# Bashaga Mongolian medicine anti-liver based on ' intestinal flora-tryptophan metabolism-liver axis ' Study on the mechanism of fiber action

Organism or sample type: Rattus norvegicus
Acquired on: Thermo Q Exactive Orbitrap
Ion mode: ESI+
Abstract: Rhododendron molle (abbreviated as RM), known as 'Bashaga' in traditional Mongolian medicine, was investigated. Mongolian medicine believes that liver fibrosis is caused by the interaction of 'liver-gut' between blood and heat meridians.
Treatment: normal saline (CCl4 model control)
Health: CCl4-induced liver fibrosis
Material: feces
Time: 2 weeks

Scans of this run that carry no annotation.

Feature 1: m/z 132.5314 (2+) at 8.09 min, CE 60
dominant: 89.0026, 98.0078, 117.9599
intermediate: 88.0049, 97.0101, 100.5105, 109.5157, 115.9645, 118.9678, 135.9702
minor: 59.9312, 88.5067, 89.5039, 90.0013, 97.5123, 98.5088, 99.0063, 99.5127, 107.0130, 112.0182, 119.9573, 140.9756

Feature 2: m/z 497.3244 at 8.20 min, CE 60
dominant: 497.3231
minor: 109.9382, 270.2196, 322.3266

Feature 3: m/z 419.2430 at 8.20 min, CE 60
dominant: 55.0551, 57.7936, 92.3017, 92.3070, 102.6749, 105.0703, 188.6260, 197.0813, 224.6044, 241.6543
intermediate: 79.5660, 90.7974

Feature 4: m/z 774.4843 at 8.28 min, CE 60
dominant: 59.0501, 87.0449
minor: 57.0344, 270.0882

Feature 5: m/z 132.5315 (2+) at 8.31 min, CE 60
dominant: 89.0026, 98.0079, 117.9599
intermediate: 88.0050, 97.0102, 100.5105, 115.9644, 118.9678, 135.9703
minor: 59.9311, 88.5035, 88.5067, 89.5036, 90.0012, 97.5125, 98.5085, 99.0064, 107.0131, 109.5157, 116.9721, 119.9576, 140.9757

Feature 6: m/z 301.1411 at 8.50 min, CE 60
dominant: 79.0548, 85.9759, 105.0704, 125.9523, 197.0334

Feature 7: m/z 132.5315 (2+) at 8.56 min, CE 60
dominant: 89.0026, 98.0078, 117.9599
intermediate: 88.0049, 97.0101, 100.5105, 109.5157, 115.9645, 118.9679, 135.9702
minor: 59.9311, 88.5037, 89.5034, 90.0013, 97.5123, 98.5087, 99.0064, 100.0150, 107.0130, 112.0179, 119.9575, 140.9757

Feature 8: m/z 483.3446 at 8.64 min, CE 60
dominant: 483.3458
minor: 67.0552, 89.0871, 152.1750, 342.3080

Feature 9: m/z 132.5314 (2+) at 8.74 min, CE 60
dominant: 89.0026, 98.0078, 117.9599
intermediate: 88.0049, 97.0101, 100.5105, 109.5157, 115.9645, 118.9678, 135.9702
minor: 59.9311, 88.5067, 89.5034, 90.0012, 97.5122, 98.5089, 99.0063, 105.0703, 107.0131, 112.0182, 116.9721, 119.9574

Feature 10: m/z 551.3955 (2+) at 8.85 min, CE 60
dominant: 89.0603, 133.0861
intermediate: 87.0447, 92.3030
minor: 85.1019, 90.5369, 117.0910, 177.1129, 265.4022, 297.6782, 325.3875, 334.0847, 376.0550, 429.6280, 541.6992, 658.4033

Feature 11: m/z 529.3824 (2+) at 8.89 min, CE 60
dominant: 89.0604, 133.0862
intermediate: 85.1019, 87.0447, 177.1123
minor: 92.3059, 102.0677, 117.0915, 134.0900, 135.8069, 143.6931, 169.5074, 216.0130, 237.2737, 547.1312, 563.7312, 612.7552

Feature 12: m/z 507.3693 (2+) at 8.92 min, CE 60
dominant: 89.0604
intermediate: 71.0864, 73.0292, 85.1018, 87.0448, 133.0861, 177.1127
minor: 71.0497, 73.0656, 92.3033, 97.1019, 102.0682, 107.0710, 124.0814, 131.0703, 164.2879, 179.5001, 773.2621

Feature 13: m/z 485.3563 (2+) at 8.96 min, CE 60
dominant: 89.0603, 133.0862
intermediate: 71.0864, 73.0292, 87.0447, 177.1120
minor: 73.0656, 80.0552, 85.1019, 90.0637, 92.3036, 102.0680, 124.0810, 130.1996, 131.0710, 165.8949, 485.3629

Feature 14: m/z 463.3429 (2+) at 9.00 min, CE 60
dominant: 89.0603
intermediate: 71.0863, 73.0293, 85.1018, 87.0446, 133.0861, 177.1119
minor: 69.0708, 73.0656, 80.0551, 92.3015, 92.3067, 102.0680, 107.0710

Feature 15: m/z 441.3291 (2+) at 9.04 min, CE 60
dominant: 89.0604, 98.9847
intermediate: 67.0551, 69.0707, 71.0864, 73.0292, 79.0550, 81.0706, 85.1019, 87.0448, 91.0549, 93.0705, 95.0861, 105.0701, 107.0862, 119.0858, 121.1016, 133.0861, 133.1015, 155.0104
minor: 109.1015, 177.1123

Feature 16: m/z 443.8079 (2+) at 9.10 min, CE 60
dominant: 67.0552, 81.0707, 89.0605, 92.3035, 95.0861, 105.0700, 165.0911
intermediate: 69.0709, 71.0866, 83.0500, 91.0546, 93.0707, 96.0893, 107.0858, 119.0857, 121.1015, 133.0860, 175.0149, 520.8310, 569.3228, 613.3433, 703.5327

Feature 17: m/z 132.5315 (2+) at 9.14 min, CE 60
dominant: 89.0026, 98.0079, 117.9599
intermediate: 88.0049, 91.0549, 97.0102, 100.5105, 105.0704, 109.5157, 115.9646, 118.9679, 135.9704
minor: 59.9312, 90.0011, 97.5122, 98.5087, 99.0066, 99.5129, 107.0130, 112.0182, 119.9575, 140.9757

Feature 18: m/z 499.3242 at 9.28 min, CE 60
dominant: 499.3242
intermediate: 74.9528, 87.0448, 164.1610

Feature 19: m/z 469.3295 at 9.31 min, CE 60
dominant: 469.3303
intermediate: 59.0500, 70.0661, 73.0292, 89.0602
minor: 65.9519, 81.0707, 91.0545, 189.2094

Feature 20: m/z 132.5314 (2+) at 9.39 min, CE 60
dominant: 89.0026, 98.0079, 117.9599
intermediate: 88.0050, 97.0101, 100.5105, 109.5157, 115.9644, 118.9678, 135.9703
minor: 59.9312, 88.5067, 89.5033, 90.0012, 97.5122, 98.5088, 99.0064, 107.0130, 112.0183, 116.9722, 119.9575, 140.9759

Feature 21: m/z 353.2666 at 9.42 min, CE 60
dominant: 353.2662
minor: 82.9523, 119.8858, 187.9714, 202.8483

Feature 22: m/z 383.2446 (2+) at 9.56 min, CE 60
dominant: 67.0551, 81.0706, 95.0861
intermediate: 55.0552, 69.0706, 79.0550, 83.0862, 91.0549, 92.3055, 93.0705, 105.0703, 109.1017, 116.9844, 119.0858, 131.0000, 140.9847, 155.0004, 166.9852
minor: 57.0707, 145.0155, 157.0151, 241.0205

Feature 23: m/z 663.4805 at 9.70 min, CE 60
dominant: 663.4810
minor: 94.1294, 349.2366, 351.2510

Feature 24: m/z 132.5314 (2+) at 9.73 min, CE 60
dominant: 89.0026, 98.0079, 117.9599
intermediate: 88.0049, 97.0101, 100.5105, 109.5157, 115.9644, 118.9678, 135.9702
minor: 59.9312, 88.5037, 88.5067, 89.5035, 90.0012, 97.5122, 98.5089, 99.0065, 99.5128, 107.0131, 112.0181, 140.9758

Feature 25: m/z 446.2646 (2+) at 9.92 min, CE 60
dominant: 146.0966, 180.1282, 319.2162
intermediate: 87.0448, 92.3070, 118.0655, 130.0654, 232.1524, 423.2655
minor: 79.0548, 91.0545, 106.0655, 131.0727, 132.0806, 144.0804, 158.0968, 172.1120, 180.6292, 204.1377, 232.6530, 279.1843, 481.3077

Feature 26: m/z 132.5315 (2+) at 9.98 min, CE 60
dominant: 89.0027, 98.0079, 100.5106, 117.9600
intermediate: 88.0049, 97.0102, 109.5157, 115.9645, 118.9679, 135.9703
minor: 59.9312, 88.5066, 89.5035, 90.0013, 97.5123, 98.5087, 99.0064, 99.5128, 101.0113, 107.0130, 119.9577, 140.9758

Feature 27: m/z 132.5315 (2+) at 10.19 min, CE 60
dominant: 89.0026, 98.0079, 117.9599
intermediate: 88.0049, 97.0101, 100.5105, 107.0130, 109.5157, 115.9645, 118.9678, 135.9703
minor: 59.9312, 88.5067, 89.5034, 90.0012, 97.5121, 98.5089, 99.0063, 99.5127, 116.9722, 119.9574, 140.9760

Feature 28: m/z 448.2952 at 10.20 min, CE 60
dominant: 299.2352, 448.2960
minor: 73.0497, 172.0494, 237.0222

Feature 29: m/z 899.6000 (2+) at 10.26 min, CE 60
dominant: 607.4001
intermediate: 254.9080, 325.2894, 350.4781, 392.1198, 596.3151, 663.2396, 776.2927, 778.3074
minor: 126.1385, 152.5395, 171.4654, 179.2792, 232.2625

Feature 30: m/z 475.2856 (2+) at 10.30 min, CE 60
dominant: 87.0447, 146.0966, 180.1278
intermediate: 91.0549, 118.0651, 204.1381, 232.1511, 319.2165
minor: 105.0701, 106.0656, 117.0575, 130.0652, 131.0731, 144.0809, 173.1180, 232.6529, 320.2225, 423.2631, 481.3076, 632.3010, 694.3066, 921.3804

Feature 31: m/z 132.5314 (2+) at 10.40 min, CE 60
dominant: 89.0027, 98.0079, 117.9600
intermediate: 88.0049, 97.0102, 100.5106, 109.5157, 115.9645, 118.9679, 135.9703
minor: 59.9312, 88.5069, 89.5038, 90.0012, 97.5123, 98.5090, 99.0064, 99.5128, 101.0121, 107.0129, 119.9577, 140.9756

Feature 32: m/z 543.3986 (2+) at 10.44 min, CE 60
dominant: 89.0604, 133.0860
intermediate: 85.1016, 87.0447
minor: 80.0552, 92.3050, 102.0683, 115.6976, 177.1122, 178.0439, 219.2331, 312.3031, 318.6543, 968.7355, 983.5687

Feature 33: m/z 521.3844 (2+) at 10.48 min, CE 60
dominant: 89.0603, 133.0862
intermediate: 73.0292, 85.1019, 87.0448, 177.1129
minor: 73.0655, 79.0549, 90.4895, 92.3045, 105.0705, 107.0708, 134.4881, 214.7652, 274.7697, 357.1627

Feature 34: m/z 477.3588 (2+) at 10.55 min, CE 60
dominant: 89.0604, 133.0861
intermediate: 71.0864, 73.0293, 85.1018, 87.0447, 177.1120
minor: 69.0707, 73.0655, 80.0551, 81.0707, 92.3016, 92.3066, 97.1018, 102.0684, 117.0917, 124.0811, 155.0992, 590.2502, 688.7975, 830.6758

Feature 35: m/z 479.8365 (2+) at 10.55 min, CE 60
dominant: 89.0603
intermediate: 69.0707, 71.0863, 85.1018, 133.0862, 525.2892, 569.3138, 613.3392, 657.3651, 701.3896, 809.5522
minor: 81.0707, 83.0862, 91.0547, 93.0700, 97.1018, 177.1127, 721.5111, 745.4172, 765.5336, 941.6367, 942.6368

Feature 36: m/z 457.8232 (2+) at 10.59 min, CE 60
dominant: 89.0604
intermediate: 69.0707, 71.0864, 81.0705, 85.1017, 92.3032, 133.0858, 177.1124, 481.2617, 525.2874, 569.3172, 613.3390, 657.3658, 701.3932, 765.5391, 897.6107
minor: 73.0656, 87.0448, 91.0549, 93.0704, 109.1016, 722.5076

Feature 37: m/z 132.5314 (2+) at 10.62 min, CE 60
dominant: 89.0026, 98.0079, 117.9599
intermediate: 88.0049, 97.0102, 100.5105, 107.0131, 109.5156, 115.9644, 118.9678, 135.9703
minor: 59.9312, 88.5037, 88.5066, 89.5033, 90.0014, 97.5125, 98.5088, 99.0062, 100.0143, 119.9576, 140.9758

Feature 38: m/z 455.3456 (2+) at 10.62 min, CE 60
dominant: 89.0604, 133.0862
intermediate: 71.0864, 73.0292, 85.1017, 87.0447, 92.3062, 177.1124
minor: 69.0708, 73.0655, 80.0550, 83.0859, 92.2999, 102.0681, 105.0704, 107.0709, 109.7125, 117.0909, 141.0730, 209.9014, 239.8717, 455.3494

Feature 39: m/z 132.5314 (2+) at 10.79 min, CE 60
dominant: 89.0026, 98.0078, 117.9599
intermediate: 88.0049, 97.0100, 100.5105, 109.5157, 115.9645, 118.9678, 135.9702
minor: 59.9312, 79.9971, 88.5035, 89.5036, 90.0013, 97.5125, 98.5089, 99.0064, 99.5127, 107.0129, 119.9577, 140.9754

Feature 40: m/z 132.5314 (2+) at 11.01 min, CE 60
dominant: 89.0026, 98.0078, 117.9599
intermediate: 88.0050, 97.0101, 100.5105, 109.5157, 115.9645, 118.9679, 135.9702
minor: 59.9311, 88.5066, 89.5035, 90.0011, 97.5122, 98.5088, 99.0064, 107.0129, 112.0182, 119.9575, 140.9756, 158.9860

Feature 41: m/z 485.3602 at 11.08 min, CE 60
dominant: 485.3612
minor: 50.0384, 53.9290, 55.0552, 59.0502, 87.0448, 89.0601, 107.0506, 117.9354, 139.8760, 207.0487, 437.1395

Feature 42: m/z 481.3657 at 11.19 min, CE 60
dominant: 481.3662
minor: 50.0164, 82.1016, 136.8811

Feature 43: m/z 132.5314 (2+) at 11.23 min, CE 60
dominant: 89.0026, 98.0078, 117.9599
intermediate: 88.0049, 97.0101, 100.5105, 109.5157, 115.9644, 118.9678, 135.9702
minor: 59.9311, 88.5066, 89.5035, 90.0011, 97.5123, 98.5089, 99.0063, 101.0119, 107.0130, 112.0183, 140.9757, 158.9857

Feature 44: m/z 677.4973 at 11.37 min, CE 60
dominant: 677.4921
minor: 148.1911, 150.8607, 277.7744, 349.2375

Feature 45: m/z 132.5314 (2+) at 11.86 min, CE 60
dominant: 89.0026, 98.0078, 117.9599
intermediate: 88.0048, 97.0101, 100.5105, 107.0131, 109.5157, 115.9646, 118.9677, 135.9703
minor: 59.9312, 89.5034, 90.0012, 97.5120, 98.5086, 99.0063, 99.5128, 112.0184, 116.9722, 119.9575, 140.9759

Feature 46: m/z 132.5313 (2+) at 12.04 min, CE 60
dominant: 89.0026, 98.0078, 117.9599
intermediate: 88.0049, 97.0101, 100.5105, 107.0130, 109.5157, 115.9644, 118.9678, 135.9703
minor: 59.9312, 88.5071, 89.5037, 90.0014, 97.5122, 98.5086, 99.0067, 112.0178, 116.9735, 119.9575, 140.9759

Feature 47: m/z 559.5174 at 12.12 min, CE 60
dominant: 559.5153
intermediate: 520.8510
minor: 161.9236, 387.2507

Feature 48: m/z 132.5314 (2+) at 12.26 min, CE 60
dominant: 89.0026, 98.0078, 117.9599
intermediate: 88.0049, 97.0101, 100.5105, 109.5158, 115.9644, 118.9677, 135.9702
minor: 59.9312, 88.5066, 89.5036, 90.0014, 97.5124, 98.5088, 99.0065, 99.5128, 107.0129, 112.0182, 119.9575, 140.9754

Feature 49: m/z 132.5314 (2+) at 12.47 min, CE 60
dominant: 89.0026, 98.0078, 100.5105, 117.9599
intermediate: 88.0049, 97.0100, 109.5158, 115.9644, 118.9679, 135.9703
minor: 59.9311, 88.5073, 89.5036, 90.0014, 97.5123, 98.5087, 99.0064, 99.5128, 107.0130, 112.0180, 119.9577, 140.9756

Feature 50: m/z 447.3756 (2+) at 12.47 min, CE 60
dominant: 107.9672, 165.0912, 166.0945
intermediate: 67.0551, 69.0707, 92.3060, 119.0858, 121.0653, 137.0962, 164.0836, 192.9442, 429.3667, 447.3816
minor: 81.0706, 107.0860, 109.1015, 135.0802, 136.0879, 138.0993, 149.0965, 174.0986, 608.7945

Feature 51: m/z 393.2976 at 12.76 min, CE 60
dominant: 57.0707, 376.2592, 384.0721, 393.2957

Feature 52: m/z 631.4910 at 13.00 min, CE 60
dominant: 321.2398, 333.2402
minor: 146.0964, 158.8390
